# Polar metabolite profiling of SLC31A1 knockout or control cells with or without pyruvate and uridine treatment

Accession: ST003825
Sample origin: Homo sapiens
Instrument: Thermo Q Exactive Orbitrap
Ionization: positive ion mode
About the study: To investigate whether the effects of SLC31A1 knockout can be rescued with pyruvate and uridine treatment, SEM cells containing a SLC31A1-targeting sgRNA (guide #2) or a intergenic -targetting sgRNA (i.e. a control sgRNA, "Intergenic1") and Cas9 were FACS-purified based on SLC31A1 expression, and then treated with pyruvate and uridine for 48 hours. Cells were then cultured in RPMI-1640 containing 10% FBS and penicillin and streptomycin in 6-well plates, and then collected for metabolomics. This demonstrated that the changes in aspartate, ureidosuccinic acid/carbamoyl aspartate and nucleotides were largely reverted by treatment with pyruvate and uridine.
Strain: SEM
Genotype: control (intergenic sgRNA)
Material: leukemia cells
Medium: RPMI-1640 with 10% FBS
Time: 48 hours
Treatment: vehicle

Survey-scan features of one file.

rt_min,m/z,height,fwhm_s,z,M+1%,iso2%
17.87,80.085,9.0e4,15,-,-,-
17.87,72.757,9.0e4,13,-,-,-
17.89,113.107,4.2e5,150,-,-,-
17.89,111.092,3.5e5,134,-,-,-
17.89,422.884,3.3e5,25,-,-,-
17.89,404.885,3.0e5,28,-,-,-
17.89,793.759,2.8e5,19,-,-,-
17.89,695.844,2.7e5,22,-,-,-
17.89,981.732,2.1e5,13,-,-,-
17.89,949.259,2.1e5,25,2,121,-
17.89,79.647,2.1e5,19,-,-,-
17.89,519.838,1.7e5,23,-,-,-
17.89,82.089,1.3e5,13,-,-,-
17.91,466.840,4.0e5,18,-,-,-
17.91,499.827,4.0e5,18,-,-,-
17.91,550.838,3.3e5,13,-,-,-
17.91,897.750,2.9e5,15,-,-,-
17.91,848.711,2.9e5,28,-,-,-
17.91,740.779,2.8e5,19,-,-,-
17.91,583.808,2.2e5,16,-,-,-
17.91,896.279,2.1e5,18,-,-,-
17.91,248.931,2.0e5,18,-,-,-
17.91,976.659,1.9e5,28,-,-,-
17.91,802.811,1.6e5,9,-,-,-
17.91,185.092,1.6e5,126,-,-,-
17.91,217.104,1.6e5,31,-,-,-
17.91,88.978,1.3e5,16,-,-,-
17.91,85.219,1.0e5,25,-,-,-
17.94,554.811,3.2e5,19,-,-,-
17.94,865.277,3.0e5,18,-,-,-
17.94,572.803,2.9e5,23,-,-,-
17.94,72.081,2.8e5,142,-,-,-
17.94,889.739,2.6e5,26,-,-,-
17.94,317.915,2.3e5,18,-,-,-
17.94,249.965,2.1e5,29,-,-,-
17.94,908.740,1.8e5,16,-,-,-
17.94,104.992,1.7e5,29,-,-,-
17.94,731.751,1.5e5,10,-,-,-
17.94,73.196,1.5e5,10,-,-,-
17.94,77.642,1.5e5,10,-,-,-
17.94,624.326,1.4e5,23,-,-,-
17.94,115.123,1.3e5,558,-,-,-
17.94,91.420,1.1e5,22,-,-,-
17.96,866.752,4.1e5,19,-,-,-
17.96,128.944,3.9e5,25,-,-,-
17.96,84.963,3.7e5,12,-,-,-
17.96,531.832,3.2e5,18,-,-,-
17.96,462.876,2.7e5,23,-,-,-
17.96,705.832,2.7e5,13,-,-,-
17.96,298.921,2.6e5,28,-,-,-
17.96,991.754,2.5e5,25,-,-,-
17.96,823.290,2.3e5,9,2,148,-
17.96,686.323,2.2e5,18,-,-,-
17.96,770.807,1.9e5,10,-,-,-
17.96,275.033,1.8e5,18,-,-,-
17.96,792.288,1.8e5,16,-,-,-
17.96,332.868,1.7e5,25,-,-,-
17.96,717.326,1.6e5,16,-,-,-
17.96,77.204,1.2e5,18,-,-,-
17.96,79.646,1.0e5,19,-,-,-
17.96,112.112,9.6e4,19,-,-,-
17.99,102.055,3.9e5,265,-,-,-
17.99,398.883,3.8e5,23,-,-,-
17.99,83.060,3.7e5,123,-,-,-
17.99,739.810,3.5e5,22,-,-,-
17.99,854.286,2.9e5,23,-,-,-
17.99,561.826,2.8e5,22,-,-,-
17.99,907.270,2.7e5,22,2,128,-
17.99,634.846,2.7e5,16,-,-,-
17.99,678.808,2.4e5,18,-,-,-
17.99,510.850,2.4e5,22,-,-,-
17.99,789.814,2.0e5,9,-,-,-
18.01,209.972,4.2e5,31,-,-,-
18.01,938.273,2.9e5,18,-,-,-
18.01,235.015,2.3e5,16,-,-,-
18.01,168.938,2.2e5,15,-,-,-
18.01,539.847,2.1e5,26,-,-,-
18.01,696.843,2.0e5,7,-,-,-
18.01,700.790,1.7e5,25,-,-,-
18.01,355.928,1.7e5,12,-,-,-
18.01,722.773,1.5e5,6,-,-,-
18.01,357.907,1.3e5,15,-,-,-
18.04,320.903,3.4e5,23,-,-,-
18.04,84.963,3.4e5,7,-,-,-
18.04,594.802,3.2e5,22,-,-,-
18.04,603.818,3.0e5,28,-,-,-
18.04,972.713,2.7e5,22,-,-,-
18.04,739.308,2.1e5,22,-,-,-
18.04,191.128,1.5e5,123,-,-,-
18.04,199.180,1.5e5,31,-,-,-
18.04,398.871,1.2e5,16,-,-,-
18.04,169.005,1.1e5,19,-,-,-
18.06,234.820,2.0e5,12,-,-,-
18.06,128.975,1.1e5,31,-,-,-
18.08,132.065,2.9e5,210,-,-,-
18.08,413.264,1.7e5,31,-,-,-
18.08,234.898,1.5e5,9,-,-,-
18.08,130.050,1.3e5,120,-,-,-
18.08,147.168,1.1e5,48,-,-,-
18.08,484.843,1.1e5,13,-,-,-
18.08,352.899,8.9e4,9,-,-,-
18.11,118.086,4.2e5,164,-,-,-
18.11,88.075,3.4e5,22,-,-,-
18.11,180.964,3.1e5,46,-,-,-
18.11,186.944,1.8e5,6,-,-,-
18.11,203.223,1.6e5,158,-,-,-
18.11,235.012,1.6e5,9,-,-,-
18.11,158.165,1.5e5,7,-,-,-
18.11,142.967,9.9e4,23,-,-,-
18.11,101.060,7.7e4,109,-,-,-
18.11,120.065,6.5e4,120,-,-,-
18.11,210.196,5.7e4,114,-,-,-
18.13,149.023,3.8e5,126,-,-,-
18.13,484.894,1.8e5,35,-,-,-
18.13,128.965,1.6e5,6,-,-,-
18.13,378.878,1.1e5,13,-,-,-
18.16,84.963,2.1e5,7,-,-,-
18.16,170.096,1.1e5,120,-,-,-
18.16,90.091,8.8e4,116,-,-,-
18.16,420.330,7.9e4,81,-,-,-
18.16,662.813,7.6e4,7,-,-,-
18.18,776.759,1.0e5,9,-,-,-
18.18,397.850,9.4e4,12,-,-,-
18.18,820.725,9.4e4,12,-,-,-
18.18,81.044,6.6e4,10,-,-,-
18.21,732.798,2.2e5,13,-,-,-
18.21,626.834,1.5e5,10,-,-,-
18.21,798.742,1.3e5,10,-,-,-
18.21,736.744,1.2e5,10,-,-,-
18.21,944.721,1.1e5,7,-,-,-
18.21,190.050,7.9e4,18,-,-,-
18.21,144.138,7.7e4,108,-,-,-
18.21,482.855,4.5e4,9,-,-,-
18.23,524.820,4.1e5,12,-,-,-
18.23,648.817,3.4e5,12,-,-,-
18.23,692.778,3.4e5,9,-,-,-
18.23,608.776,2.5e5,9,-,-,-
18.23,630.780,2.5e5,12,-,-,-
18.23,652.763,2.3e5,10,-,-,-
18.23,714.761,2.2e5,13,-,-,-
18.23,674.740,2.0e5,9,-,-,-
18.23,754.776,2.0e5,12,-,-,-
18.23,838.757,1.9e5,9,-,-,-
18.23,922.746,1.7e5,9,-,-,-
18.23,436.839,1.5e5,12,-,-,-
18.23,984.744,1.3e5,13,-,-,-
18.23,332.893,7.3e4,10,-,-,-
18.23,433.329,7.1e4,107,-,-,-
18.23,206.943,6.7e4,6,-,-,-
18.23,420.853,5.9e4,7,-,-,-
18.26,670.800,4.0e5,12,-,-,-
18.26,586.819,3.7e5,12,-,-,-
18.26,564.836,3.6e5,13,-,-,-
18.26,608.801,2.8e5,12,-,-,-
18.26,330.875,2.7e5,15,-,-,-
18.26,144.921,2.6e5,10,-,-,-
18.26,546.803,2.4e5,16,-,-,-
18.26,816.781,1.6e5,13,-,-,-
18.26,398.844,1.5e5,12,-,-,-
18.26,710.815,1.5e5,12,-,-,-
18.26,900.761,1.2e5,13,-,-,-
18.26,860.740,1.0e5,6,-,-,-
18.26,144.982,9.4e4,110,-,-,-
18.26,916.737,9.1e4,10,-,-,-
18.26,374.891,8.5e4,21,-,-,-
18.26,159.149,6.3e4,19,-,-,-
18.26,144.908,4.5e4,9,-,-,-
18.28,584.755,3.8e5,12,-,-,-
18.28,518.811,3.1e5,12,-,-,-
18.28,664.792,2.5e5,14,-,-,-
18.28,144.933,2.2e5,26,-,-,-
18.28,686.770,2.2e5,13,-,-,-
18.28,748.768,1.8e5,10,-,-,-
18.28,624.771,1.7e5,10,-,-,-
18.28,668.737,1.4e5,9,-,-,-
18.28,708.753,1.3e5,10,-,-,-
18.28,730.737,1.3e5,7,-,-,-
18.28,690.714,1.2e5,9,-,-,-
18.28,770.751,1.1e5,10,-,-,-
18.28,794.797,9.0e4,6,-,-,-
18.28,752.714,7.9e4,17,-,-,-
18.28,938.718,7.5e4,9,-,-,-
18.28,758.722,6.7e4,6,-,-,-
18.28,226.910,6.2e4,18,-,-,-
18.28,586.755,5.1e4,10,-,-,-
18.28,88.112,4.8e4,38,-,-,-
18.28,115.050,3.7e4,55,-,-,-
18.31,518.786,3.4e5,10,-,-,-
18.31,602.793,2.2e5,12,-,-,-
18.31,540.794,1.9e5,14,-,-,-
18.31,562.773,1.6e5,14,-,-,-
18.31,646.754,1.5e5,10,-,-,-
18.31,144.881,1.3e5,17,-,-,-
18.31,480.790,1.1e5,12,-,-,-
18.31,832.755,1.0e5,9,-,-,-
18.31,624.745,1.0e5,10,-,-,-
18.31,189.196,9.1e4,120,-,-,-
18.31,854.732,8.5e4,10,-,-,-
18.31,144.975,8.5e4,11,-,-,-
18.31,724.727,8.4e4,21,-,-,-
